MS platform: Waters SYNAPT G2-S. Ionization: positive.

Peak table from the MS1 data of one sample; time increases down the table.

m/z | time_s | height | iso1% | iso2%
523.6002 | 18 | 5.7e2 | - | -
227.1833 | 23 | 9.5e2 | - | -
701.4208 | 23 | 4.6e2 | - | -
805.4138 | 23 | 4.2e2 | - | -
318.2782 | 23 | 4.1e2 | - | -
837.2432 | 27 | 6.8e2 | - | -
307.2011 | 27 | 6.4e2 | - | -
226.1433 | 27 | 3.9e2 | - | -
392.9037 | 27 | 3.7e2 | - | -
685.4328 | 31 | 5.4e2 | - | -
415.2510 | 31 | 5.2e2 | - | -
182.1902 | 31 | 4.1e2 | - | -
465.3461 | 35 | 5.6e2 | - | -
830.6672 | 35 | 4.7e2 | - | -
834.7589 | 35 | 4.0e2 | - | -
178.8738 | 39 | 7.2e2 | - | -
803.6391 | 39 | 5.8e2 | - | -
649.4301 | 39 | 4.4e2 | - | -
102.9685 | 39 | 3.8e2 | - | -
199.1795 | 43 | 7.6e2 | - | -
233.1634 | 43 | 6.1e2 | - | -
788.6014 | 43 | 5.0e2 | - | -
327.1970 | 47 | 8.2e2 | - | -
366.1616 | 47 | 7.8e2 | - | -
193.1459 | 47 | 5.9e2 | - | -
459.3063 | 47 | 5.4e2 | - | -
405.2239 | 47 | 4.3e2 | - | -
733.5394 | 47 | 4.1e2 | - | -
564.3565 | 47 | 4.1e2 | - | -
750.5550 | 47 | 3.8e2 | - | -
369.4277 | 47 | 3.8e2 | - | -
752.2289 | 52 | 1.0e3 | - | -
633.1080 | 52 | 9.0e2 | - | -
844.6740 | 52 | 6.8e2 | - | -
331.1508 | 52 | 6.6e2 | - | -
652.4086 | 52 | 5.5e2 | - | -
374.3409 | 52 | 5.2e2 | - | -
705.4984 | 52 | 4.1e2 | - | -
479.6211 | 52 | 4.1e2 | - | -
829.6568 | 55 | 7.7e2 | - | -
505.1071 | 55 | 5.8e2 | - | -
454.2128 | 55 | 5.5e2 | - | -
323.1962 | 55 | 4.9e2 | - | -
322.1345 | 55 | 4.6e2 | - | -
497.5965 | 55 | 3.9e2 | - | -
846.6921 | 60 | 9.4e2 | 46 | -
837.2270 | 60 | 8.2e2 | - | -
297.2140 | 60 | 4.0e2 | - | -
371.3262 | 60 | 3.5e2 | - | -
356.6845 | 60 | 3.1e2 | - | -
831.6823 | 64 | 1.3e3 | - | -
710.2077 | 64 | 5.4e2 | - | -
839.6201 | 64 | 4.5e2 | - | -
298.3465 | 64 | 3.7e2 | - | -
221.0822 | 76 | 4.8e3 | - | -
311.2362 | 81 | 5.4e3 | - | -
221.1376 | 84 | 6.3e3 | - | -
371.2261 | 84 | 5.7e3 | - | -
830.5062 | 106 | 5.1e3 | - | -
762.5068 | 111 | 5.5e3 | - | -
305.1568 | 115 | 7.0e3 | - | -
353.2467 | 115 | 6.0e3 | - | -
159.1170 | 115 | 4.0e3 | - | -
693.1594 | 120 | 1.4e3 | - | -
122.0237 | 123 | 3.2e3 | - | -
283.1741 | 123 | 3.1e3 | - | -
573.4372 | 123 | 1.6e3 | - | -
595.3664 | 123 | 1.3e3 | - | -
721.5031 | 127 | 4.8e3 | 65 | -
663.4500 | 127 | 3.4e3 | - | -
329.2084 | 127 | 1.5e3 | - | -
761.4505 | 127 | 1.5e3 | - | -
800.5439 | 127 | 1.5e3 | - | -
639.3926 | 127 | 1.2e3 | - | -
503.3038 | 132 | 6.9e3 | - | -
388.2522 | 132 | 5.5e3 | - | -
637.3041 | 132 | 3.1e3 | - | -
237.1343 | 132 | 3.1e3 | - | -
405.1588 | 132 | 2.5e3 | - | -
433.2825 | 132 | 2.4e3 | - | -
357.1588 | 132 | 2.3e3 | - | -
701.4042 | 132 | 2.1e3 | - | -
467.3560 | 132 | 1.8e3 | - | -
316.2118 | 132 | 1.6e3 | - | -
617.4650 | 132 | 1.4e3 | - | -
209.1715 | 132 | 1.4e3 | - | -
813.5705 | 132 | 1.3e3 | - | -
445.2338 | 132 | 1.2e3 | - | -
587.2875 | 136 | 5.8e3 | - | -
631.3144 | 136 | 5.2e3 | - | -
547.3285 | 136 | 3.5e3 | - | -
550.3409 | 136 | 2.7e3 | - | -
843.5122 | 136 | 2.5e3 | - | -
705.1286 | 136 | 2.3e3 | - | -
849.5029 | 136 | 1.6e3 | - | -
529.4110 | 136 | 1.6e3 | - | -
357.2605 | 136 | 1.4e3 | - | -
341.1829 | 136 | 1.4e3 | - | -
849.5540 | 136 | 1.4e3 | - | -
295.1942 | 136 | 1.3e3 | - | -
232.0825 | 141 | 3.7e3 | - | -
828.5039 | 141 | 2.9e3 | - | -
440.3560 | 141 | 2.8e3 | - | -
154.0500 | 141 | 2.6e3 | - | -
836.5927 | 141 | 2.5e3 | - | -
309.2176 | 141 | 2.1e3 | - | -
265.1115 | 141 | 1.9e3 | - | -
233.0791 | 141 | 1.8e3 | - | -
105.9539 | 141 | 1.6e3 | - | -
485.3862 | 141 | 1.5e3 | - | -
367.1935 | 141 | 1.4e3 | - | -
288.2893 | 141 | 1.3e3 | - | -
607.3858 | 141 | 1.1e3 | - | -
708.1251 | 144 | 2.5e3 | - | -
724.1006 | 144 | 2.4e3 | - | -
266.1604 | 144 | 1.8e3 | - | -
688.1979 | 144 | 1.6e3 | - | -
848.5619 | 144 | 1.4e3 | - | -
831.4967 | 144 | 1.4e3 | - | -
650.4357 | 144 | 1.2e3 | - | -
303.1083 | 149 | 4.0e3 | - | -
122.0712 | 149 | 3.2e3 | - | -
835.2363 | 149 | 3.2e3 | - | -
734.5628 | 149 | 1.7e3 | - | -
654.3002 | 149 | 1.5e3 | - | -
794.5668 | 149 | 1.4e3 | - | -
661.4885 | 149 | 1.3e3 | - | -
746.5598 | 149 | 1.2e3 | - | -
558.2383 | 149 | 1.1e3 | - | -
284.1137 | 153 | 6.0e3 | - | -
139.0980 | 153 | 5.5e3 | - | -
248.1501 | 153 | 3.9e3 | - | -
463.3016 | 153 | 3.7e3 | - | -
466.2669 | 153 | 3.4e3 | - | -
472.3405 | 153 | 3.0e3 | 44 | -
103.9557 | 153 | 2.8e3 | - | -
769.5412 | 153 | 2.1e3 | - | -
489.3147 | 153 | 2.1e3 | - | -
616.1753 | 153 | 1.6e3 | - | -
838.5578 | 153 | 1.1e3 | - | -
183.1166 | 157 | 6.9e3 | - | -
199.1477 | 157 | 6.5e3 | - | -
411.2279 | 157 | 6.4e3 | - | -
428.3709 | 157 | 6.1e3 | - | -
354.1722 | 157 | 5.7e3 | - | -
395.2548 | 157 | 5.7e3 | - | -
295.2048 | 157 | 5.6e3 | - | -
211.1477 | 157 | 5.5e3 | - | -
420.2181 | 157 | 5.5e3 | - | -
352.1567 | 157 | 5.4e3 | - | -
293.2256 | 157 | 5.4e3 | - | -
208.0634 | 157 | 5.3e3 | - | -
179.0851 | 157 | 5.2e3 | - | -
128.0620 | 157 | 5.2e3 | - | -
225.1636 | 157 | 4.9e3 | - | -
165.0697 | 157 | 4.8e3 | - | -
141.0699 | 157 | 4.7e3 | - | -
223.1478 | 157 | 4.6e3 | - | -
227.1794 | 157 | 4.4e3 | - | -
213.1636 | 157 | 4.4e3 | - | -
157.1005 | 157 | 4.3e3 | - | -
366.1710 | 157 | 4.0e3 | - | -
185.1323 | 157 | 4.0e3 | - | -
155.0856 | 157 | 3.9e3 | - | -
229.1582 | 157 | 3.7e3 | - | -
197.1313 | 157 | 3.7e3 | - | -
368.1877 | 157 | 3.6e3 | - | -
295.2407 | 157 | 3.5e3 | - | -
500.2200 | 157 | 3.4e3 | - | -
171.1167 | 157 | 3.4e3 | - | -
159.1169 | 157 | 3.4e3 | - | -
178.0774 | 157 | 3.4e3 | - | -
241.1582 | 157 | 3.3e3 | - | -
237.1632 | 157 | 3.3e3 | - | -
152.0618 | 157 | 3.2e3 | - | -
142.0775 | 157 | 3.0e3 | - | -
241.1945 | 157 | 3.0e3 | - | -
277.1940 | 157 | 2.9e3 | - | -
181.1013 | 157 | 2.7e3 | - | -
309.2574 | 157 | 2.7e3 | - | -
561.3562 | 157 | 2.6e3 | - | -
145.1013 | 157 | 2.5e3 | - | -
253.1948 | 157 | 2.4e3 | - | -
596.3308 | 157 | 2.3e3 | - | -
143.0852 | 157 | 2.3e3 | - | -
243.1743 | 157 | 2.3e3 | - | -
450.3537 | 157 | 2.2e3 | - | -
129.0690 | 157 | 2.1e3 | - | -
788.6097 | 157 | 2.1e3 | - | -
115.0542 | 157 | 2.0e3 | - | -
382.2040 | 157 | 1.9e3 | - | -
195.1159 | 157 | 1.8e3 | - | -
790.5230 | 157 | 1.7e3 | - | -
415.0352 | 157 | 1.7e3 | - | -
322.2115 | 157 | 1.6e3 | - | -
230.1396 | 157 | 1.5e3 | - | -
577.3656 | 162 | 3.6e3 | - | -
555.3505 | 162 | 2.6e3 | - | -
790.5455 | 162 | 1.9e3 | - | -
664.4539 | 162 | 1.6e3 | - | -
572.3691 | 162 | 1.5e3 | - | -
533.3411 | 162 | 1.5e3 | - | -
221.0839 | 162 | 1.1e3 | - | -
398.3248 | 165 | 6.1e3 | 27 | -
552.2847 | 165 | 2.4e3 | - | -
613.1811 | 165 | 2.4e3 | 48 | -
466.2811 | 165 | 2.2e3 | - | -
465.2849 | 170 | 6.5e3 | - | -
823.5404 | 170 | 3.5e3 | - | -
514.5326 | 170 | 3.0e3 | - | -
372.3104 | 170 | 2.7e3 | - | -
847.5450 | 170 | 2.4e3 | - | -
741.5266 | 170 | 1.5e3 | - | -
560.2353 | 170 | 1.4e3 | - | -
666.1401 | 174 | 5.2e3 | - | -
169.1336 | 174 | 4.9e3 | - | -
842.5098 | 174 | 4.5e3 | - | -
650.1659 | 174 | 4.3e3 | - | -
795.5120 | 174 | 3.2e3 | - | -
693.1596 | 174 | 2.9e3 | - | -
802.4737 | 174 | 2.6e3 | - | -
668.1390 | 174 | 2.5e3 | - | -
652.1642 | 174 | 2.1e3 | - | -
370.2940 | 174 | 2.1e3 | - | -
677.1843 | 174 | 1.8e3 | - | -
577.2090 | 174 | 1.7e3 | - | -
785.4509 | 174 | 1.6e3 | - | -
285.3342 | 174 | 1.6e3 | - | -
598.2945 | 174 | 1.5e3 | - | -
751.2306 | 179 | 3.0e3 | - | -
366.1613 | 179 | 2.5e3 | - | -
143.0303 | 179 | 2.3e3 | - | -
344.2776 | 179 | 2.1e3 | - | -
159.0077 | 179 | 1.9e3 | - | -
628.1758 | 179 | 1.7e3 | - | -
261.1303 | 179 | 1.3e3 | - | -
770.5063 | 179 | 1.2e3 | - | -
178.1435 | 179 | 9.3e2 | - | -
550.6265 | 183 | 3.4e3 | - | -
156.0846 | 183 | 2.8e3 | - | -
342.2635 | 183 | 1.9e3 | - | -
513.2960 | 183 | 1.5e3 | - | -
308.1849 | 183 | 1.3e3 | - | -
191.0673 | 183 | 1.1e3 | - | -
778.2157 | 186 | 6.6e3 | 30 | -
450.2664 | 186 | 4.1e3 | - | -
796.1890 | 186 | 3.0e3 | - | -
263.0958 | 186 | 2.5e3 | - | -
240.9444 | 186 | 1.8e3 | - | -
486.5017 | 186 | 1.8e3 | - | -
750.5610 | 186 | 1.6e3 | - | -
543.2590 | 186 | 1.5e3 | - | -
209.1736 | 186 | 1.1e3 | - | -
155.0854 | 186 | 1.0e3 | - | -
552.3986 | 191 | 2.9e3 | - | -
213.9337 | 191 | 2.1e3 | - | -
538.1618 | 191 | 1.2e3 | - | -
688.3440 | 191 | 9.6e2 | - | -
526.3269 | 195 | 4.9e3 | 34 | -
547.2190 | 195 | 2.8e3 | - | -
538.3842 | 195 | 2.7e3 | - | -
363.2165 | 195 | 2.6e3 | - | -
550.3841 | 195 | 2.4e3 | - | -
168.1019 | 195 | 2.3e3 | - | -
523.2207 | 195 | 2.0e3 | - | -
253.1181 | 195 | 1.9e3 | - | -
706.1317 | 195 | 1.8e3 | - | -
221.0846 | 195 | 1.3e3 | - | -
266.9992 | 195 | 9.0e2 | - | -
504.3421 | 200 | 7.4e3 | 27 | -
332.2422 | 200 | 6.6e3 | - | -
548.3653 | 200 | 5.2e3 | - | -
444.3659 | 200 | 2.3e3 | - | -
707.1275 | 200 | 2.0e3 | - | -
217.1044 | 200 | 1.9e3 | - | -
784.4881 | 200 | 1.8e3 | - | -
316.2476 | 200 | 1.7e3 | - | -
361.1998 | 200 | 1.1e3 | - | -
234.1488 | 200 | 1.1e3 | - | -
191.0228 | 204 | 4.0e3 | - | -
125.0000 | 204 | 3.5e3 | - | -
508.3374 | 204 | 3.1e3 | - | -
781.1474 | 204 | 2.2e3 | 47 | -
623.4359 | 204 | 1.5e3 | - | -
239.1043 | 204 | 1.2e3 | - | -
599.4370 | 208 | 4.5e3 | - | -
515.3123 | 208 | 4.0e3 | - | -
574.2183 | 208 | 3.9e3 | 30 | -
205.0639 | 208 | 2.9e3 | - | -
594.3038 | 208 | 1.7e3 | - | -
546.2935 | 208 | 1.4e3 | - | -
258.1101 | 208 | 1.4e3 | - | -
451.2699 | 208 | 1.1e3 | - | -
619.2687 | 208 | 1.1e3 | - | -
590.1931 | 212 | 6.7e3 | - | -
536.2634 | 212 | 4.0e3 | - | -
508.3741 | 212 | 3.5e3 | - | -
461.2544 | 212 | 2.1e3 | - | -
514.2814 | 212 | 2.0e3 | - | -
139.0503 | 212 | 1.6e3 | - | -
465.2906 | 212 | 1.2e3 | - | -
321.0594 | 212 | 1.1e3 | - | -
594.2535 | 212 | 1.1e3 | - | -
414.3203 | 216 | 5.6e3 | - | -
482.3584 | 216 | 5.3e3 | 32 | -
356.0699 | 216 | 2.3e3 | - | -
752.2351 | 216 | 1.0e3 | - | -
508.2802 | 221 | 4.1e3 | - | -
191.0483 | 221 | 2.5e3 | - | -
195.1132 | 221 | 1.8e3 | - | -
233.0782 | 221 | 1.3e3 | - | -
257.1129 | 221 | 1.3e3 | - | -
481.2314 | 221 | 1.3e3 | - | -
158.1177 | 221 | 1.2e3 | - | -
464.3117 | 224 | 6.2e3 | - | -
627.5319 | 224 | 6.1e3 | 51 | -
484.2802 | 224 | 4.4e3 | - | -
468.3067 | 224 | 3.7e3 | - | -
524.2729 | 224 | 3.6e3 | 46 | -
836.5404 | 224 | 2.5e3 | - | -
625.5152 | 224 | 2.0e3 | - | -
651.5306 | 224 | 1.8e3 | - | -
812.5390 | 224 | 1.5e3 | - | -
551.6301 | 224 | 1.4e3 | - | -
124.0246 | 224 | 1.3e3 | - | -
462.2968 | 229 | 3.5e3 | - | -
808.5128 | 229 | 2.1e3 | - | -
623.5026 | 229 | 1.7e3 | - | -
614.1803 | 229 | 1.1e3 | - | -
500.2758 | 233 | 4.7e3 | 38 | -
599.5007 | 233 | 3.7e3 | 38 | -
388.3050 | 233 | 3.6e3 | - | -
460.2821 | 233 | 2.4e3 | - | -
282.0512 | 233 | 1.3e3 | - | -
431.2749 | 238 | 5.6e3 | - | -
518.2612 | 238 | 4.8e3 | 37 | -
556.2814 | 238 | 4.6e3 | - | -
822.5355 | 238 | 4.3e3 | 23 | -
592.3339 | 238 | 4.2e3 | - | -
516.2459 | 238 | 3.9e3 | - | -
114.0664 | 238 | 3.9e3 | - | -
609.2953 | 238 | 3.7e3 | - | -
506.2618 | 238 | 3.3e3 | - | -
818.5062 | 238 | 3.1e3 | - | -
578.2012 | 238 | 2.9e3 | 39 | -
562.2290 | 238 | 2.8e3 | - | -
554.2042 | 238 | 2.3e3 | - | -
558.2473 | 238 | 2.0e3 | - | -
522.2596 | 238 | 1.7e3 | - | -
847.5361 | 238 | 1.6e3 | - | -
706.1255 | 238 | 1.6e3 | - | -
829.6628 | 238 | 1.5e3 | - | -
365.2770 | 238 | 1.5e3 | - | -
282.2786 | 238 | 1.3e3 | - | -
283.0237 | 238 | 1.2e3 | - | -
112.8957 | 238 | 9.5e2 | - | -
485.2615 | 242 | 6.8e3 | - | -
343.0442 | 242 | 6.6e3 | - | -
548.3087 | 242 | 6.5e3 | 36 | -
531.2460 | 242 | 6.0e3 | - | -
503.2530 | 242 | 5.7e3 | 22 | -
507.2469 | 242 | 5.3e3 | 27 | -
771.1602 | 242 | 5.1e3 | - | -
305.0141 | 242 | 5.1e3 | - | -
501.2347 | 242 | 4.4e3 | - | -
320.9878 | 242 | 4.3e3 | - | -
602.2028 | 242 | 3.8e3 | - | -
296.0642 | 242 | 3.5e3 | - | -
536.1630 | 242 | 3.2e3 | 55 | -
502.3439 | 242 | 3.0e3 | - | -
824.5508 | 242 | 2.9e3 | - | -
532.3340 | 242 | 2.8e3 | - | -
794.5067 | 242 | 2.8e3 | 42 | -
327.0670 | 242 | 2.8e3 | - | -
576.3406 | 242 | 2.8e3 | - | -
540.3035 | 242 | 2.4e3 | - | -
578.3173 | 242 | 2.4e3 | - | -
843.6793 | 242 | 2.4e3 | 46 | -
592.2514 | 242 | 2.4e3 | - | -
586.2282 | 242 | 2.4e3 | - | -
556.2168 | 242 | 2.2e3 | - | -
590.3570 | 242 | 2.2e3 | - | -
452.2763 | 242 | 2.0e3 | - | -
817.6629 | 242 | 1.9e3 | - | -
288.2167 | 242 | 1.8e3 | - | -
505.2314 | 242 | 1.3e3 | - | -
751.1172 | 242 | 1.2e3 | - | -
651.1697 | 242 | 9.8e2 | - | -
487.2775 | 245 | 6.9e3 | - | -
547.2206 | 245 | 6.0e3 | 33 | -
521.2759 | 245 | 4.7e3 | 37 | -
708.1256 | 245 | 4.2e3 | 26 | 64
724.0984 | 245 | 4.1e3 | - | -
523.2201 | 245 | 3.9e3 | - | -
289.0396 | 245 | 3.4e3 | - | -
845.6952 | 245 | 2.3e3 | - | -
831.6811 | 245 | 2.0e3 | - | -
534.2618 | 245 | 1.8e3 | - | -
533.3407 | 245 | 1.7e3 | - | -
457.2302 | 245 | 1.6e3 | - | -
